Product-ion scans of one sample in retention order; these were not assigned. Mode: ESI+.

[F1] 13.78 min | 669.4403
669.4438  999
283.2604  282
311.2957  261
312.2974  70
150.1256  66
189.1374  60
561.5104  57
340.2029  54
322.9255  53
625.3708  52
284.2798  50
403.2153  50
627.4058  49
599.4370  48
493.3688  48
190.9289  47
217.1079  47
200.9446  46
320.1954  44
322.2714  44
579.3572  44
667.4078  43
531.8885  42
632.3329  42
233.0891  41
111.8593  40
158.9607  40
231.1335  40

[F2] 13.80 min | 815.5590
150.1275  999
184.0736  854
815.5576  848
813.6862  226
151.1322  113
226.9519  99
748.4286  98
135.1060  68
329.9588  66
137.1191  62
467.2361  55
681.4399  55
542.9196  54
812.5032  52
186.0734  51
107.0623  51
414.1464  51
594.3170  51
472.8973  49
172.0937  48
266.0523  48
706.6423  48
270.9798  47
173.0762  46
809.6876  46
265.2673  45
281.1844  45
454.8524  45

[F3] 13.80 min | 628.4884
560.4980  999
150.1271  622
561.5048  436
422.8860  155
562.5026  153
127.1082  104
134.9996  101
283.1870  97
271.1602  96
243.9383  94
204.0612  89
357.2061  89
341.2080  88
359.2230  88
226.9516  86
329.1603  86
343.2269  86
217.0434  85
255.9377  85
368.2069  85
477.0177  85
585.3846  85
609.4723  85
285.1496  81
459.3456  81
158.9682  80
309.1877  80
625.4203  80

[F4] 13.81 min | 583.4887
583.4901  999
581.8953  186
158.9632  136
226.9543  112
581.4707  107
136.1072  84
150.1299  79
270.9767  72
536.5601  72
537.5906  72
245.1490  70
315.0171  67
517.4154  67
548.5964  67
379.9156  65
198.9899  63
282.2701  61
311.1540  58
442.2205  58
579.9082  58
135.0007  56
253.0454  56
563.5718  56
564.1721  56
245.1178  55
303.1563  55
327.2350  55
444.9660  55

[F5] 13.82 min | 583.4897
583.4905  999
264.2730  223
158.9641  221
150.1277  170
580.4257  160
311.1995  137
581.9274  137
370.1033  130
175.9555  128
450.2838  126
536.5840  124
226.9512  120
263.1031  118
581.5368  118
243.9289  116
302.2109  114
581.8787  114
294.9358  111
311.1714  111
201.1320  109
417.9702  109
376.8185  105
502.4990  105
260.9414  103
537.6549  103
537.5715  99
576.0085  99
379.9083  93

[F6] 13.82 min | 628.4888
560.4975  999
150.1266  401
561.5063  371
562.5035  276
357.1964  169
135.1036  157
625.4161  157
489.8764  155
362.9479  151
343.2145  146
151.1254  142
604.7350  116
344.1898  101
596.3513  101
134.0969  100
422.8793  98
218.0913  97
560.3823  97
359.2228  94
547.0031  94
226.9469  92
626.5406  89
311.1609  88
625.4800  86
593.4340  85
563.4393  83
155.1050  82
346.2013  82

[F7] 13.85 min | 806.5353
738.5447  999
739.5573  532
740.5576  327
803.6171  288
804.6403  214
226.9513  205
803.6740  201
471.3446  161
673.6414  150
344.9249  142
802.5336  142
518.9600  140
100.0815  137
150.1285  131
563.3826  131
289.0138  129
215.1621  126
244.9744  126
285.1797  124
339.8797  124
638.8301  124
303.2072  122
365.1255  122
184.0740  118
372.9420  113
395.8914  113
498.3874  113
738.0165  113

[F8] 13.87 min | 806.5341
738.5489  999
739.5576  594
803.6370  282
146.9900  204
279.1955  165
530.8881  163
538.3843  156
481.3090  154
736.8615  154
134.9949  151
616.4688  149
226.9508  144
758.8362  142
221.1528  140
589.5618  140
653.8012  140
762.5141  140
158.9606  133
202.9907  133
216.9260  133
601.5483  133
136.0003  126
184.0712  126
760.5532  119
445.3102  117
564.4390  117
804.5858  117
570.8806  115

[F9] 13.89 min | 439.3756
439.3761  999
226.9481  35
437.3579  34
301.0772  27
436.4097  26
135.0042  24
155.1472  24
380.8277  23
176.0665  23
243.9472  22
436.4763  21
352.3570  21
403.3231  21
139.1071  21
216.9173  20
424.3581  20
238.9348  20
298.3072  19
398.3528  18
421.3624  18
397.1835  17
270.9766  17
399.2447  17
392.3948  16
235.0896  16
363.3083  16
422.4948  15
405.3521  14

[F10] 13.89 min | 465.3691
465.3700  999
463.3514  821
462.3940  226
200.9543  195
462.3474  156
394.9021  150
463.2985  119
135.0045  102
196.1032  100
243.9414  100
226.9535  98
307.1996  96
315.0029  96
226.1470  91
270.9752  91
423.3134  91
133.1055  89
242.2817  89
327.8977  89
338.9632  89
268.9590  87
296.1627  83
327.2782  83
388.3407  83
421.3257  82
346.0459  78
363.2286  78
282.1530  76

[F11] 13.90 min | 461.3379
461.3397  999
459.4127  524
459.3182  247
326.8930  238
226.9508  177
260.9447  171
265.9600  171
320.1953  161
134.9996  152
183.0829  152
265.0242  152
158.9607  143
421.3420  143
393.2155  140
419.9583  140
184.9809  137
200.9543  137
322.9684  137
419.2937  137
107.9682  134
307.1682  125
333.9365  119
281.2211  113
332.0052  94
398.1518  79
458.0072  70

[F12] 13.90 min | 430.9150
226.9495  999
158.9618  172
365.1314  157
150.1265  152
151.1304  122
428.9582  113
429.3210  113
427.9942  111
428.4045  109
129.9884  107
99.0449  100
428.3154  89
265.9549  87
371.2798  76
243.9414  74
253.1403  74
390.9571  72
227.9463  68
337.3054  67
373.3419  63
403.9988  63

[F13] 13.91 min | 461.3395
461.3391  999
459.3244  323
158.9623  266
226.9537  181
459.4138  166
403.2947  117
256.9062  108
257.9057  105
282.1594  105
395.0323  105
423.3416  101
207.1773  98
458.4584  98
323.0432  96
329.1672  92
243.9412  90
377.1931  87
418.2721  83
239.1162  81
391.9057  81
170.9622  80
305.2560  78
309.9823  78
330.0850  78
396.3427  78
325.8968  76
419.3300  76
417.3720  74

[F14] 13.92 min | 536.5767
536.5776  999
265.9653  322
264.2688  273
520.5060  200
284.2846  195
284.3332  166
533.3623  166
150.1283  153
173.1368  151
466.9432  146
139.1072  142
213.1960  142
327.1771  142
265.2740  133
282.2858  131
298.3447  131
409.3161  129
158.9656  127
316.2047  124
505.3357  124
533.4083  122
248.2433  115
226.9536  113
231.1456  111
192.9414  109
206.8881  107
312.3203  107
268.2999  104

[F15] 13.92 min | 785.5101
785.5138  999
184.0728  437
226.9522  392
362.9197  345
782.8658  291
270.9782  215
375.9471  200
782.5619  185
479.3586  178
648.5597  175
651.8754  175
168.0679  158
311.9370  158
309.9788  155
242.0023  150
310.9235  145
164.1435  143
647.8858  143
649.9238  143
158.1261  138
125.0010  136
718.4653  133
239.9509  131
548.4886  131
610.9318  131
649.5687  131
345.2390  126
592.3578  126

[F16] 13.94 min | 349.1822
349.1840  999
243.9536  113
262.1515  82
306.2513  79
303.2253  74
335.1228  74
264.2646  73
155.1446  71
282.9489  61
347.3193  61
280.2671  58
309.2188  48
347.1571  43
347.1830  37

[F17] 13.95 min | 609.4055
609.4065  999
497.2806  360
607.5215  288
200.9583  263
498.2934  261
406.9610  187
607.3905  178
540.9221  164
606.9295  164
407.9684  160
496.2324  160
441.2258  153
171.1392  149
607.4623  149
474.0400  137
311.2906  135
382.3630  130
266.1461  126
157.1166  124
474.3391  124
325.2097  122
510.5251  122
173.0779  119
322.1460  119
541.8251  119
239.9509  117
283.2536  117
590.5718  117

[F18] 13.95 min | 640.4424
640.4400  999
447.9027  353
283.2596  265
638.4072  234
301.2116  189
261.1889  181
158.9701  172
162.1351  166
638.3720  166
243.9536  164
282.9623  161
352.1699  161
637.5677  161
420.8801  158
467.8467  158
328.1966  152
574.8099  152
281.1560  150
355.1884  150
270.9821  144
371.1682  144
239.0977  141
439.8794  141
637.4738  141
150.1215  138
200.9485  138
321.1715  138
359.2160  138

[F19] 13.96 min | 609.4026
609.4060  999
497.2812  494
498.2828  336
607.4076  313
441.2115  235
336.9279  195
474.9446  166
150.1321  149
606.3971  149
287.1421  145
404.9157  143
132.9861  137
198.2186  130
270.9767  124
203.0616  122
124.0417  116
323.2009  116
340.1513  116
607.4575  116
523.3535  114
173.0813  111
444.2945  111
413.4054  107
282.2733  103
309.9965  103
344.2231  103
565.5578  101
607.6814  101

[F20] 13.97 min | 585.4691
585.4686  999
583.4808  184
583.4315  110
362.9138  100
583.5898  95
384.8541  94
348.8504  82
308.2155  77
135.0070  73
226.9494  73
353.2317  73
582.4159  72
244.9713  71
397.3223  71
251.0484  68
175.1513  66
307.1151  66
374.3193  66
543.4203  66
107.9665  62
554.3214  62
150.1212  61
448.8914  61
448.9432  61
184.8862  60
266.2308  60
475.2979  60
283.2616  58

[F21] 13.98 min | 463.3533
463.3550  999
461.3393  506
158.9604  202
310.2273  141
175.0536  132
134.9993  129
265.9641  129
260.9475  120
392.1378  118
460.4117  111
184.8886  109
418.2829  109
226.9530  107
459.4812  102
270.9761  95
199.0962  93
431.2894  93
431.2440  91
447.3445  91
294.9339  89
242.2901  84
450.1903  84
200.9596  82
355.1863  82
420.3042  79
240.2683  77
321.3175  77
156.9793  75

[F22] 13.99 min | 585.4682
585.4703  999
226.9569  125
244.9740  110
381.1844  93
315.0061  90
243.9440  88
224.9659  86
448.9455  86
252.8708  81
200.9539  79
150.1230  77
271.1530  77
283.1964  77
310.9182  77
477.2255  75
497.3765  75
285.1927  74
318.1787  74
317.1642  72
320.2232  72
463.3355  72
570.9747  72
582.4809  72
256.9060  71
292.9548  71
523.3799  71
582.3586  71
311.9243  70

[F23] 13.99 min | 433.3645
433.3641  999
226.9526  260
158.9661  196
282.8951  71
374.3608  70
373.3374  66
292.2842  65
321.8707  63
159.9682  59
365.1460  52
161.1433  50
431.2812  45
431.3804  45
203.0499  37
431.3473  37
255.9404  34
361.1751  32

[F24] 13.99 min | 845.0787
845.0782  999
226.9509  549
843.5601  373
663.6511  260
278.2813  239
398.2266  236
631.8813  236
825.7254  232
310.2974  211
710.8240  211
135.1059  208
394.8975  208
354.0186  201
261.1308  190
292.3012  190
310.9393  187
519.8528  187
531.3506  187
573.8459  187
620.5215  187
842.1139  183
338.0984  176
575.8453  176
265.9576  172
302.9028  172
315.0094  172
664.8895  172
843.4965  172

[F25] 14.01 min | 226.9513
225.1373  999
158.9646  711
184.1027  526
122.1029  518
208.1607  466
111.1195  392
166.9035  370
146.0959  311
195.0979  296
211.1230  296
224.8733  230
166.0458  200

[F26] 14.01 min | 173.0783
173.0782  999
171.0999  90
135.1033  81
144.0822  78
134.0920  70
158.0953  65
148.9774  60

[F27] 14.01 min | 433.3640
433.3642  999
226.9514  388
227.9508  97
431.3400  80
431.2515  76
184.8912  72
266.9744  72
90.9726  70
394.9645  69
431.3775  66
228.9535  64
413.2629  60
172.1167  59
260.9248  57
158.9653  56
236.1185  54
238.2272  49
431.2148  47
216.9403  46
375.3434  46
252.9529  41
391.0940  36
297.2796  32

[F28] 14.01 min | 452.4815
452.4799  999
228.2338  227
256.2632  138
413.2686  127
202.2141  118
450.3605  113
450.4350  108
315.0010  106
284.2993  102
95.0803  98
408.8727  98
135.0039  79
300.0931  73
323.0642  73
153.1208  70
200.2011  68
107.9597  65
284.9103  59
102.0903  57
318.9138  56
434.3656  51
387.1054  49
408.9653  48
449.3628  48
260.9506  46
258.3050  40
256.8453  38
410.3712  38

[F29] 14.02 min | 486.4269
486.4282  999
216.9234  176
429.3282  76
265.9608  75
265.1143  70
484.4302  69
226.9493  67
153.1232  61
482.5572  60
484.5484  60
156.9593  58
135.0062  57
349.1876  57
441.3601  57
447.3354  56
311.9331  55
173.0789  54
352.8944  54
457.3504  53
440.2880  50
444.3286  50
269.2261  48
446.3476  48
463.3494  48
482.3823  48
356.3123  47
445.2505  46
267.0914  44

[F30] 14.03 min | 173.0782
173.0776  999
160.0940  87
148.9774  83
159.0883  83
135.1045  74
144.0798  69
145.0825  48
158.0983  41

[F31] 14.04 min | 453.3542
453.3543  999
216.9168  168
228.2322  142
135.0062  113
284.2967  113
396.3025  112
200.1956  110
242.2899  100
316.0096  90
158.9628  88
150.9686  85
148.9409  83
243.9346  83
389.1481  83
248.9239  80
410.3348  78
438.3857  78
256.2614  77
332.0798  73
446.1454  72
130.1256  70
249.9297  70
253.1935  67
451.3606  67
270.9792  63
387.1798  63
404.0539  63
413.2831  63

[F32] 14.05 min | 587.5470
587.5433  999
585.4627  559
150.1298  388
305.2036  170
585.3814  154
244.9834  143
135.0040  136
243.9410  134
380.9514  125
315.0200  123
519.4581  123
412.8546  109
584.5604  104
585.6130  104
381.9153  102
394.8738  102
306.1918  100
311.1885  100
353.9235  98
470.4241  95
548.2738  95
283.2635  93
383.2622  93
129.9918  91
194.2039  91
232.1750  91
302.1343  91
584.3969  89

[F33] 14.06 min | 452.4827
452.4823  999
315.0094  204
450.3671  204
226.9524  171
450.2748  169
121.1000  167
449.3588  167
413.3319  152
216.9199  128
247.0155  119
201.1995  115
242.2777  115
256.2634  108
438.3485  108
390.3546  106
226.2424  97
450.4142  95
284.2961  93
384.0184  85
184.8913  82
299.0290  80
450.2157  76
449.7850  72
372.9953  69
412.9436  67
347.2421  52
104.9760  50

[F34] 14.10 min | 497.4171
497.4168  999
494.5658  110
495.5684  79
226.9521  69
495.4051  36
362.9278  30
382.3354  21
495.1198  18
158.9687  16
237.2178  15
406.3255  15
159.9657  14
294.9453  14
495.8375  14
216.9110  14
429.3202  13
216.1350  13
455.3058  13
270.3180  13
495.2660  13
254.2557  12
427.3596  12
495.8818  12
303.0794  12
315.0023  12
456.3255  12
243.2793  11
353.3695  11

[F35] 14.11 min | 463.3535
463.3570  999
461.3419  308
242.2870  263
461.2747  216
135.0035  206
132.9973  197
270.9761  197
460.4094  190
129.9872  171
214.2546  168
136.0071  165
226.9519  165
241.0247  165
158.9654  155
330.9422  155
138.1344  149
244.2145  140
393.1947  136
421.3575  136
270.3246  133
397.8295  120
461.4252  120
376.2502  101
395.8868  101
423.3699  101
261.1372  95
324.9020  79
216.8905  73

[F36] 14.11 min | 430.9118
226.9508  999
158.9635  430
227.9549  195
262.9510  137
150.1268  133
184.9806  128
289.1216  122
132.9904  118
429.3130  118
265.9674  116
216.9198  101
428.3137  98
429.3697  92
387.1565  88
429.2583  83
248.9931  79
294.9373  68
362.9246  60

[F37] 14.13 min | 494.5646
494.5681  999
270.9760  126
259.1405  81
270.3075  81
451.3479  75
135.0029  72
479.4234  68
271.9827  64
357.1995  64
408.9573  64
370.9991  59
454.3761  59
185.8857  58
268.0551  58
289.1656  57
217.0957  56
429.3409  56
243.2978  54
465.2197  52
418.2461  51
492.3616  51
414.9842  50
492.3003  49
226.9493  48
315.0728  43
473.3377  43
479.2404  43
457.0399  41

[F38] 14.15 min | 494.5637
494.5644  999
268.3062  94
452.2364  68
314.9564  66
270.9774  65
438.3155  64
155.1866  58
127.1484  57
362.9322  57
491.1158  57
310.8270  56
134.9995  55
453.3586  52
491.3717  52
150.1238  49
158.9644  49
429.3202  49
335.1553  48
433.4123  47
287.1926  45
451.3692  45
457.3464  45
466.1604  45
270.8647  44
454.3550  43
242.2777  42
283.2902  42
454.3847  42

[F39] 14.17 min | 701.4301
701.4293  999
158.9632  522
645.3655  134
226.9510  133
663.4583  127
430.9185  122
218.9176  110
698.9505  110
336.9246  109
416.3273  109
697.4916  107
257.1580  103
258.2315  100
190.1400  98
264.2854  98
325.2621  96
334.2049  96
698.6379  95
391.9328  93
463.0630  93
552.8218  93
333.2127  91
610.9163  91
150.1296  90
456.8527  90
303.9427  86
427.2237  86
431.9384  86

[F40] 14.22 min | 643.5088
643.5091  999
359.2186  514
233.0767  288
136.1129  222
340.2033  194
641.4135  192
283.2603  182
357.2078  176
341.2223  170
641.5274  162
355.1854  140
574.8767  140
339.1963  136
556.9996  134
236.9085  132
158.9630  130
371.1861  130
121.0366  126
361.2299  126
376.2081  124
640.0979  122
507.9742  120
217.1081  118
274.8824  118
379.9191  118
295.2076  116
311.1948  114
370.1720  108

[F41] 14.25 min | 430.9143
226.9508  999
158.9661  377
429.3270  182
348.9615  145
228.9567  130
391.2873  126
173.0765  115
428.2971  111
428.9411  108
360.9862  104
163.1480  102
275.1265  102
227.1024  100
386.1744  97
135.0063  95
386.3387  85
264.1207  82
227.9610  80
415.1306  76
362.9324  74
325.2108  69
429.3723  63
337.3232  54

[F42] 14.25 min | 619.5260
540.0088  999
455.9857  875
617.4400  815
619.5248  780
477.9869  611
289.9425  527
617.5806  507
475.9945  502
150.1263  457
269.9375  432
617.4861  368
333.9542  348
350.2267  323
456.9892  323
457.9172  323
243.9411  318
411.9778  308
288.9459  298
354.9352  283
375.9435  283
217.1897  278
289.9752  273
296.1418  273
347.9695  273
336.1764  268
616.4862  268
617.4753  268
313.1261  263

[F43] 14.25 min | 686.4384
619.5222  999
686.4398  859
620.5308  361
134.9971  306
683.4218  302
207.0111  289
163.0412  281
601.4891  276
682.6292  268
683.6362  259
599.3093  247
684.5493  247
107.9681  242
423.3005  242
239.2451  234
341.3081  234
328.0919  230
150.1214  225
282.1927  221
284.0547  221
405.8245  221
506.8801  221
416.8719  217
151.1326  213
491.9412  213
150.9443  208
242.8512  208
547.8594  208

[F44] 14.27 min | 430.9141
226.9504  999
429.3218  148
158.9635  124
360.8727  99
150.1287  94
90.9727  92
129.0021  87
135.0595  87
159.9733  85
227.9520  85
294.9340  85
227.0154  83
175.9553  79
184.8859  69
173.0791  65
226.8749  65
392.3430  63
363.9225  61

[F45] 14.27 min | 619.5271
619.5226  999
540.0099  819
393.9665  563
617.4736  445
477.9873  350
476.0015  322
331.9594  319
415.9729  288
267.9435  281
455.9866  281
581.4563  260
465.3745  250
541.0080  229
558.0141  229
289.9471  223
456.9891  213
616.4418  213
290.0093  210
616.5908  201
185.9483  198
321.1512  195
413.9977  195
345.2499  189
415.9053  189
200.9523  182
282.9488  182
381.3167  179
457.9998  179

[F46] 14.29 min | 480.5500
480.5498  999
218.9218  102
478.7655  87
107.0806  81
243.9422  81
344.9390  80
216.9227  77
389.1953  77
161.1053  74
247.0122  74
226.9495  71
330.2436  70
441.3265  65
462.3479  62
391.2711  61
270.3179  56
294.1993  55
135.0016  50
259.8971  50
464.5268  50
414.2628  49
311.9190  37

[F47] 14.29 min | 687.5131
619.5281  999
685.4350  799
620.5231  331
621.5463  283
684.4495  244
150.1282  152
619.4379  146
469.9405  142
685.5413  142
261.0631  131
352.9025  127
481.9060  125
287.2363  121
685.6160  117
385.1578  114
522.6014  114
268.9584  112
542.9367  112
151.1274  110
216.9344  110
620.6947  110
304.9670  108
360.3470  106
684.5901  106
135.0003  102
549.0052  102
607.0117  100
646.9935  100

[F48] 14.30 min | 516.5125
516.5089  999
175.9525  228
477.3643  173
270.9860  163
161.0169  150
315.0001  141
377.2698  141
172.1167  131
226.9526  129
316.0167  125
294.9440  120
308.3266  114
514.5452  112
381.9384  110
514.3629  108
265.9672  103
159.9631  99
270.3211  99
513.3614  99
175.9710  97
295.2448  95
135.0016  93
513.4650  93
311.9225  89
475.3486  89
243.9501  82
283.2499  82
309.9748  82

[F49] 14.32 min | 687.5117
619.5272  999
620.5284  262
150.1287  185
685.4401  185
684.4262  172
685.5157  164
383.1433  149
395.2846  126
319.2299  124
389.2578  124
243.1331  122
326.2303  121
151.1397  119
450.3502  119
275.1227  111
226.9536  107
686.0084  107
147.1175  106
325.1420  106
430.9170  102
684.5343  100
685.6331  100
550.9838  98
622.5103  98
403.2619  96
571.3831  96
684.7927  96
622.3415  94

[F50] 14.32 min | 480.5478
480.5457  999
175.9524  139
270.3079  135
285.1049  133
134.9991  127
443.3136  121
182.1840  119
478.4952  117
343.0157  114
344.8648  106
240.1940  104
230.1534  102
260.9503  102
259.9065  100
437.3734  96
463.3666  96
478.3036  96
478.3573  96
233.9091  94
439.3235  92
226.9530  87
242.2836  85
441.3030  85
254.2807  83
477.3248  83
478.3907  81
216.9225  77
245.8966  71

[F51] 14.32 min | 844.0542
844.0511  999
150.1267  748
226.9494  379
841.6060  364
219.0852  300
567.9108  300
773.6255  300
430.9087  295
136.1114  285
417.2410  281
217.1012  275
345.0052  275
423.3407  275
773.7086  271
821.5696  271
132.9834  261
362.9241  256
786.5268  256
189.1422  251
270.9802  246
392.9575  246
117.0906  241
842.3785  241
341.2083  236
841.7548  236
237.9691  231
336.9170  226
545.8385  226

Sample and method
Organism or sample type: Veillonella oral taxon 158
MS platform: maXis
Preparation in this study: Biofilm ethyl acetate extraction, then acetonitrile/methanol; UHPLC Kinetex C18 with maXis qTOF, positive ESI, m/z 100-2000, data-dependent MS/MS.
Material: biofilm extract
Dataset: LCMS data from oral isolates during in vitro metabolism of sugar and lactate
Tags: oral bacteria
